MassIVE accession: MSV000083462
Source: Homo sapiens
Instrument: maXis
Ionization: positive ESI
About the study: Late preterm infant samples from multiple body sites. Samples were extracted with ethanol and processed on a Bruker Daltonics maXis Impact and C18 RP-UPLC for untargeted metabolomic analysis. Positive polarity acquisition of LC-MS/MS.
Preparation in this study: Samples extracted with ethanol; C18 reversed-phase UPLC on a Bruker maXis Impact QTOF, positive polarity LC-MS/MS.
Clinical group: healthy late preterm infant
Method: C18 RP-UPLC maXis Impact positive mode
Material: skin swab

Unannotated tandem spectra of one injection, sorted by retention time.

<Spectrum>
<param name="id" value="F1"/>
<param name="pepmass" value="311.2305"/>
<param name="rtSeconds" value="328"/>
<productMz>309.209 215.032 209.119 197.017 186.110 183.184 161.101 149.064 149.032 147.051 145.105 142.082 135.086 133.106 131.091 121.105 119.090 119.053 109.104 107.089 105.037 95.088 95.052 93.069 91.058 83.087 81.074</productMz>
<height>7.0 5.9 5.2 4.6 4.2 4.4 5.0 100.0 4.8 5.6 4.2 6.5 4.9 5.5 6.1 6.4 9.8 10.6 4.4 8.6 41.3 5.7 4.3 6.2 5.3 4.8 8.0</height>
</Spectrum>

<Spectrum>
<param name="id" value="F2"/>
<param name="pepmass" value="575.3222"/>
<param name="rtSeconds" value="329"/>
<productMz>573.368 573.328 557.305 539.302 521.297 519.304 461.263 435.236 415.243 401.228 397.237 388.220 387.214 383.216 369.203 366.150 365.146 351.192 338.117 337.114 335.096 263.171 262.122 261.117 245.146 228.137 227.135 213.118 199.104 189.116 171.107 157.090 153.094 125.098 125.061 97.107</productMz>
<height>6.6 8.2 4.1 3.4 4.1 5.4 4.0 3.4 6.5 6.7 6.0 5.0 11.8 6.5 5.4 5.8 29.8 5.8 20.6 100.0 8.4 3.4 8.6 68.3 6.6 6.0 41.1 8.5 4.2 9.0 5.8 5.2 4.2 9.9 3.3 3.9</height>
</Spectrum>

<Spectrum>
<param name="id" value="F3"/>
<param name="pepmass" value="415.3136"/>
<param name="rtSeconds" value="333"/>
<productMz>415.315 413.297 413.245 247.089 245.124 227.140 125.100</productMz>
<height>100.0 6.5 4.5 4.8 4.3 4.5 4.3</height>
</Spectrum>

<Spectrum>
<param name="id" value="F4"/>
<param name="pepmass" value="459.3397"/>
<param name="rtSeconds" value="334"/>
<productMz>459.342 457.323 457.269 457.227 280.271 259.133 250.258 149.064 135.126 109.106 105.036</productMz>
<height>100.0 12.5 5.7 2.8 6.2 3.1 3.3 2.7 2.9 5.1 2.7</height>
</Spectrum>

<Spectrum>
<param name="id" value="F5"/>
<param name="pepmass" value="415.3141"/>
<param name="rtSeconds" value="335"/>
<productMz>415.313 413.298 413.236 255.102 217.088 151.117 149.067 133.107 125.099 109.106 107.083</productMz>
<height>100.0 10.1 5.3 3.9 4.0 4.6 6.5 4.2 4.1 4.9 4.1</height>
</Spectrum>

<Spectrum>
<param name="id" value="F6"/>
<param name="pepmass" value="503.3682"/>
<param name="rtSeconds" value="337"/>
<productMz>503.368 501.359 501.289 487.278 345.219 267.164 262.124 261.117</productMz>
<height>100.0 7.9 7.4 2.6 3.1 4.7 3.1 5.3</height>
</Spectrum>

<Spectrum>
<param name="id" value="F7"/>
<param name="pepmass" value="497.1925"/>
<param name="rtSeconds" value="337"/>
<productMz>497.191 495.301 494.333 463.375 382.105 381.105 371.219 305.109 261.118 233.086 215.027 149.100 133.097 125.098 105.039</productMz>
<height>100.0 8.1 3.2 2.5 2.5 7.5 2.3 4.4 14.4 10.5 2.3 2.3 3.8 3.0 2.2</height>
</Spectrum>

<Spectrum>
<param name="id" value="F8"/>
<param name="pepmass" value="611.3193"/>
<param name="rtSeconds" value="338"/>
<productMz>611.320 609.342 608.324 493.248 439.229 438.232 437.227 424.211 423.210 401.230 399.087 385.185 365.149 338.117 337.251 337.115 251.133 240.116 227.135 213.122 212.106 211.101 198.087 197.085 193.091 189.117 163.114 143.112 133.092 125.101</productMz>
<height>100.0 4.3 0.8 0.7 0.8 2.2 11.4 4.0 22.8 1.8 1.0 0.8 1.6 0.8 0.8 2.1 0.8 0.9 2.6 1.3 1.2 5.8 0.8 3.3 0.9 1.0 0.8 0.8 0.8 1.7</height>
</Spectrum>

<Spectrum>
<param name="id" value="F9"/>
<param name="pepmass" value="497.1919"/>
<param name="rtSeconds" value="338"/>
<productMz>497.191 495.305 494.305 463.379 382.113 381.109 305.104 285.071 283.186 261.116 234.086 233.084 177.115 133.107 125.100</productMz>
<height>100.0 5.6 3.6 2.2 4.6 9.2 2.4 2.9 3.2 12.0 2.8 5.6 3.2 2.3 4.4</height>
</Spectrum>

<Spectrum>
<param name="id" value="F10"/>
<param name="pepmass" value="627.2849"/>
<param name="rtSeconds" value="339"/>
<productMz>627.285 625.336 625.059 624.443 624.323 624.051 623.051 611.350 542.021 471.198 458.195 457.187 454.189 453.193 440.184 439.175 415.186 401.159 369.195 337.247 337.113 301.105 279.238 277.227 263.087 249.075 245.075 228.139 227.136 213.118 209.126 177.114 171.108 149.064 133.067 97.104</productMz>
<height>100.0 19.1 5.7 4.2 3.8 37.6 5.0 3.7 4.5 9.9 7.7 34.9 7.4 24.6 9.1 36.6 3.6 8.4 4.7 3.5 10.6 4.5 4.8 3.6 14.9 5.3 11.5 4.0 38.4 16.7 4.2 7.1 4.2 6.7 3.6 5.0</height>
</Spectrum>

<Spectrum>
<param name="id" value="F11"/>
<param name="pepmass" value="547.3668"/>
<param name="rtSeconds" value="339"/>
<productMz>545.370 545.302 545.236 544.310 433.301 387.247 369.243 338.119 337.115 335.229 307.104 301.112 267.183 261.116 245.145 245.121 234.083 233.085 227.133 217.150 215.032 213.120 191.114 189.118 171.105 163.116 149.064 125.100 121.107 105.040</productMz>
<height>31.9 8.7 3.5 3.6 4.3 9.6 5.8 24.5 100.0 8.4 6.5 3.4 3.8 5.1 4.9 3.4 5.1 17.5 9.6 4.4 5.0 6.3 4.4 10.3 4.4 3.4 5.0 13.5 4.4 3.4</height>
</Spectrum>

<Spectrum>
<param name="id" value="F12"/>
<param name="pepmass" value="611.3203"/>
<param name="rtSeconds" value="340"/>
<productMz>611.319 609.341 609.296 608.352 593.349 553.284 451.242 439.239 438.228 437.227 424.212 423.212 399.087 387.232 369.207 369.104 365.151 338.124 337.113 323.205 267.162 265.148 263.087 262.120 261.126 227.134 217.056 213.121 211.101 209.121 197.086 189.119 149.065 125.099</productMz>
<height>100.0 11.5 3.5 2.1 1.8 2.5 2.7 1.8 1.8 9.2 3.0 17.3 2.5 1.9 2.4 2.3 3.0 1.7 3.7 2.0 3.1 1.7 1.8 3.0 2.7 3.4 2.6 4.4 4.0 1.7 3.5 1.9 4.8 3.6</height>
</Spectrum>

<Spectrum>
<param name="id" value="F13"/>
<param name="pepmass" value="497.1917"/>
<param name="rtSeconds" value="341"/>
<productMz>497.192 495.303 495.268 494.293 383.109 382.106 381.106 305.110 278.085 277.075 261.115 234.089 233.085 157.092 149.067 133.091 129.056</productMz>
<height>100.0 1.8 1.5 1.2 1.6 6.4 30.9 1.4 1.3 5.9 4.0 4.9 33.7 1.1 1.5 1.9 2.1</height>
</Spectrum>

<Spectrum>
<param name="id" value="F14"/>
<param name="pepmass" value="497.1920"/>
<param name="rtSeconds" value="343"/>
<productMz>497.192 495.307 495.269 382.110 381.106 376.159 375.154 335.199 317.114 278.082 277.078 261.118 247.093 234.090 233.086 167.109 149.065 133.106 129.057 121.107 105.035</productMz>
<height>100.0 1.7 1.5 4.4 16.5 1.2 6.9 1.1 1.8 2.8 19.4 7.9 1.1 2.5 16.9 1.4 1.2 1.2 5.2 1.0 1.1</height>
</Spectrum>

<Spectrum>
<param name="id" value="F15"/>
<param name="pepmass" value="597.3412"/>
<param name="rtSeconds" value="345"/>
<productMz>597.340 595.359 594.352 523.291 438.220 437.230 415.247 414.341 413.229 411.238 410.236 409.231 409.169 407.068 397.234 395.220 387.248 365.153 353.210 351.221 337.116 319.152 294.171 285.127 283.151 267.130 245.148 227.134 213.124 211.100 189.117 183.111 171.110 125.100 123.084 97.103</productMz>
<height>100.0 25.2 2.1 1.5 1.6 9.0 2.3 1.4 3.5 1.6 4.4 23.6 1.6 2.0 1.9 1.4 3.3 1.9 2.2 2.9 4.0 1.8 1.4 1.4 1.4 1.8 3.2 6.6 1.5 7.3 3.5 1.9 2.2 6.0 3.1 1.6</height>
</Spectrum>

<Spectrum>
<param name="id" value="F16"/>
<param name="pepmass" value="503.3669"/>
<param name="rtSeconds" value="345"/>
<productMz>503.365 501.353 501.294 501.253 500.198 417.181 317.183 267.167 262.119 261.116 247.070 191.110 163.119 163.083 153.096 149.065 139.079</productMz>
<height>100.0 21.2 14.3 5.7 4.6 3.5 19.7 3.2 4.8 3.5 3.1 4.1 3.5 3.6 3.8 3.1 3.3</height>
</Spectrum>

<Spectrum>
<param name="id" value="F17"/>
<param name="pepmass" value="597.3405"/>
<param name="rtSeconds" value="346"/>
<productMz>597.340 595.359 594.355 583.325 439.238 437.231 414.366 410.237 409.232 407.063 397.224 389.182 388.246 373.165 371.221 369.207 353.235 351.223 351.184 338.115 337.114 319.163 281.178 263.086 227.136 211.099 191.111 189.119 171.109 153.099 145.110 133.091 126.103 125.100 111.084</productMz>
<height>100.0 56.1 7.2 3.2 4.3 9.7 2.5 6.5 23.3 5.0 2.8 3.8 2.5 2.5 6.7 2.5 2.6 2.7 2.6 5.2 10.6 2.9 3.0 4.3 9.4 8.9 2.9 4.7 3.8 3.0 2.4 3.6 3.1 10.7 2.7</height>
</Spectrum>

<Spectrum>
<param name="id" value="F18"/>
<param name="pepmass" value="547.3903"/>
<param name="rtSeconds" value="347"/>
<productMz>547.392 545.371 545.291 431.287 353.211 341.207 339.118 338.119 337.114 335.225 333.172 261.118 245.077 233.085 227.135 189.120 155.112 133.092 125.104 107.091 97.106</productMz>
<height>100.0 31.9 8.0 2.6 2.6 3.3 3.1 12.7 85.6 6.9 2.9 8.7 3.0 11.2 3.3 3.9 3.1 2.9 3.4 3.2 3.6</height>
</Spectrum>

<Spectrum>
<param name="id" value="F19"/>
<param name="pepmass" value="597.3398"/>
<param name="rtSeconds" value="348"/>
<productMz>597.341 595.359 595.213 594.348 437.224 415.241 410.239 409.232 407.066 371.226 369.199 338.119 337.111 281.150 269.176 267.169 245.134 240.107 227.134 211.102 189.120 125.100</productMz>
<height>100.0 69.1 3.5 11.3 7.9 4.5 5.2 14.8 3.6 4.0 7.1 7.6 6.8 4.0 3.6 4.6 4.4 3.8 5.8 6.0 4.6 3.8</height>
</Spectrum>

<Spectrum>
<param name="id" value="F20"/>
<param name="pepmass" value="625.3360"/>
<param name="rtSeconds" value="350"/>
<productMz>625.336 623.048 622.045 558.032 540.021 478.002 438.230 437.227 393.981 211.102</productMz>
<height>56.5 25.9 100.0 4.3 13.0 4.5 3.3 13.3 3.0 4.3</height>
</Spectrum>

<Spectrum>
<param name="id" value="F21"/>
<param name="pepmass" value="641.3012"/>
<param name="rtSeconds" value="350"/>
<productMz>641.301 639.357 638.429 638.367 623.287 472.205 471.204 455.193 454.193 453.193 416.182 415.173 397.161 385.196 337.241 337.114 335.231 331.209 319.111 303.123 302.109 301.107 295.232 277.222 263.088 245.076 228.139 227.135 213.119 189.119 171.110 125.102</productMz>
<height>100.0 14.0 3.2 3.8 3.4 9.3 32.5 3.8 14.9 78.4 3.3 10.4 4.2 2.4 3.0 6.5 9.1 3.0 3.1 3.2 2.6 7.0 3.6 2.5 27.3 8.2 3.2 46.7 3.3 2.7 3.3 2.5</height>
</Spectrum>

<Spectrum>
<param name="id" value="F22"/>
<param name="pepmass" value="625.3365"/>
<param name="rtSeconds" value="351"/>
<productMz>625.336 623.049 622.045 558.032 540.020 478.002 437.226</productMz>
<height>22.2 27.0 100.0 3.5 11.3 5.3 5.9</height>
</Spectrum>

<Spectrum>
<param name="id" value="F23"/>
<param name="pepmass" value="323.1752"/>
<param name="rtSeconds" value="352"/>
<productMz>323.178 321.212 321.125 281.124 267.108 263.091 259.180 251.118 245.075 243.112 227.069 215.032 203.114 197.013 191.113 189.097 189.053 185.100 177.095 176.089 175.078 171.083 165.096 162.069 161.064 160.056 159.085 157.104 151.080 144.059 133.070 132.060 123.048 121.068 109.068 107.054</productMz>
<height>15.2 11.3 9.7 10.6 10.7 12.9 8.7 8.1 16.4 12.3 10.0 6.7 10.3 7.7 11.7 14.3 6.6 8.3 38.3 100.0 9.6 6.6 7.6 15.2 62.4 8.8 7.3 7.8 58.7 7.8 38.9 7.5 9.2 9.4 7.6 17.4</height>
</Spectrum>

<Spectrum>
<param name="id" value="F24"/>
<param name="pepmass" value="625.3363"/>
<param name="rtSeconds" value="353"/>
<productMz>625.337 623.048 622.046 558.033 540.022 478.002 437.228</productMz>
<height>12.8 24.6 100.0 4.7 11.9 4.8 3.1</height>
</Spectrum>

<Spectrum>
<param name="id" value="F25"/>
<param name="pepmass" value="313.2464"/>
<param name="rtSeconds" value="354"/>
<productMz>295.237 277.226 179.149 165.134 150.069 149.065 147.122 133.106 123.121 121.105 119.090 109.106 107.089 105.074 105.038 95.089 95.053 81.072</productMz>
<height>11.2 8.3 7.7 3.7 5.3 100.0 5.3 4.9 4.3 4.4 3.3 3.9 6.0 3.2 28.7 5.5 3.9 4.9</height>
</Spectrum>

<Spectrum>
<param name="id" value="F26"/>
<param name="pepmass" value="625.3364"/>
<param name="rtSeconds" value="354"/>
<productMz>625.337 623.048 622.046 558.033 540.021 478.002</productMz>
<height>11.9 23.6 100.0 3.6 11.0 4.0</height>
</Spectrum>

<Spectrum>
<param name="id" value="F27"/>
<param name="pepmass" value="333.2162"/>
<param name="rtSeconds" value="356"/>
<productMz>331.199 247.095 215.028 197.019 179.007 150.069 149.065 105.038</productMz>
<height>9.4 5.8 3.3 3.5 3.7 12.5 100.0 29.8</height>
</Spectrum>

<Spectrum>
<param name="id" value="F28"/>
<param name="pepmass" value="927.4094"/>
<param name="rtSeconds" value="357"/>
<productMz>927.409 925.578 925.417 923.509 869.385 868.388 867.384 808.371 808.310 807.365 748.344 747.338 747.293 687.318 613.304 611.296 425.244 366.226 365.220 357.216 305.207 129.073 95.052</productMz>
<height>100.0 1.4 1.2 1.0 3.3 9.8 20.2 2.2 1.1 10.2 1.6 3.8 1.1 1.7 1.6 1.6 3.3 2.0 1.4 0.9 2.6 1.3 0.9</height>
</Spectrum>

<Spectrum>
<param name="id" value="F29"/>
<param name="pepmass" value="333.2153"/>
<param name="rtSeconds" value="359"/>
<productMz>215.030 197.018 179.007 150.068 149.065 105.037</productMz>
<height>11.7 8.3 5.4 11.5 100.0 31.1</height>
</Spectrum>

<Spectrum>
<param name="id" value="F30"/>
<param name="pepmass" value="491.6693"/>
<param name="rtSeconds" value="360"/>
<productMz>476.124 475.120 389.102 371.092 345.075 335.109 334.106 285.073 267.063 215.030 197.019 179.008 150.068 149.065 105.037</productMz>
<height>8.0 28.5 8.5 12.5 3.5 12.8 100.0 7.9 5.8 9.8 5.7 3.3 5.7 54.4 28.7</height>
</Spectrum>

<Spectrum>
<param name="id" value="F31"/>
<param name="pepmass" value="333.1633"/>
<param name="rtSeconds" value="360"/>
<productMz>215.030 197.019 150.068 149.065 105.037</productMz>
<height>8.2 5.6 11.2 100.0 30.0</height>
</Spectrum>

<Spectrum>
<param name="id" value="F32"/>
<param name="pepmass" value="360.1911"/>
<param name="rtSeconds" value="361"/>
<productMz>343.257 217.149 202.158 201.157 179.070 164.081 163.081 150.069 149.064 149.034 127.118 125.101 121.032 109.107 106.040 105.036</productMz>
<height>5.6 13.0 4.6 18.2 6.6 4.4 6.7 9.8 100.0 4.5 8.1 5.2 11.1 5.8 4.3 34.7</height>
</Spectrum>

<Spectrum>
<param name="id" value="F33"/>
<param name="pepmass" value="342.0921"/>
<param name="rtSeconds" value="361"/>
<productMz>284.037 283.035 267.026 265.017 257.020 239.007 231.003 220.997 214.994 212.992 195.017 194.981 177.005 169.000 163.081 150.989 150.067 149.065 106.040 105.037 95.052 77.042</productMz>
<height>3.1 28.9 3.0 7.0 3.1 23.4 7.6 3.9 3.3 18.6 13.4 4.9 4.3 11.9 7.6 23.4 7.7 75.0 6.7 100.0 5.5 3.2</height>
</Spectrum>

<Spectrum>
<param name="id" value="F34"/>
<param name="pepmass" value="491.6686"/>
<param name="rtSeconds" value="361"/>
<productMz>476.124 475.119 389.102 371.091 335.109 334.106 285.073 267.062 215.029 197.018 150.068 149.065 105.037</productMz>
<height>7.9 27.6 9.0 11.9 11.9 100.0 7.5 5.3 8.5 5.8 5.0 49.3 28.0</height>
</Spectrum>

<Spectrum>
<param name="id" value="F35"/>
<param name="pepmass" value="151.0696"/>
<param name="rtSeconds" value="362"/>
<productMz>149.064 106.042 105.039 96.056 95.052 77.042</productMz>
<height>17.9 15.8 100.0 3.2 31.3 20.1</height>
</Spectrum>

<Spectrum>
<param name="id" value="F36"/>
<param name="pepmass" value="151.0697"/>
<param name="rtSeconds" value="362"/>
<productMz>149.065 106.042 105.039 96.055 95.053 77.042</productMz>
<height>18.5 14.1 100.0 3.1 33.9 21.0</height>
</Spectrum>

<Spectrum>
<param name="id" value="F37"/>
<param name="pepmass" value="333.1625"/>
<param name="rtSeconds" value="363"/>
<productMz>215.030 197.019 179.008 150.068 149.065 105.037</productMz>
<height>11.3 7.2 3.9 10.4 100.0 32.4</height>
</Spectrum>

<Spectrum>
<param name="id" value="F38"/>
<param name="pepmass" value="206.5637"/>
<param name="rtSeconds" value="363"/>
<productMz>197.017 179.008 160.995 151.993 150.985 106.040 105.038 95.050 77.043 56.972</productMz>
<height>56.3 32.4 23.7 6.3 7.3 8.7 100.0 12.7 8.9 7.2</height>
</Spectrum>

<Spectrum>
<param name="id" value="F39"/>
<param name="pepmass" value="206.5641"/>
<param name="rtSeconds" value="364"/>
<productMz>198.027 197.019 179.009 160.999 150.984 117.006 105.038 95.052 77.042</productMz>
<height>6.2 100.0 48.5 16.7 8.8 10.9 97.3 30.4 26.3</height>
</Spectrum>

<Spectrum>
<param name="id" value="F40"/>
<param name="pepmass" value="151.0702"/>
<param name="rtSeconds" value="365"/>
<productMz>149.065 106.042 105.039 96.056 95.053 77.042</productMz>
<height>18.5 15.8 100.0 4.0 27.6 18.2</height>
</Spectrum>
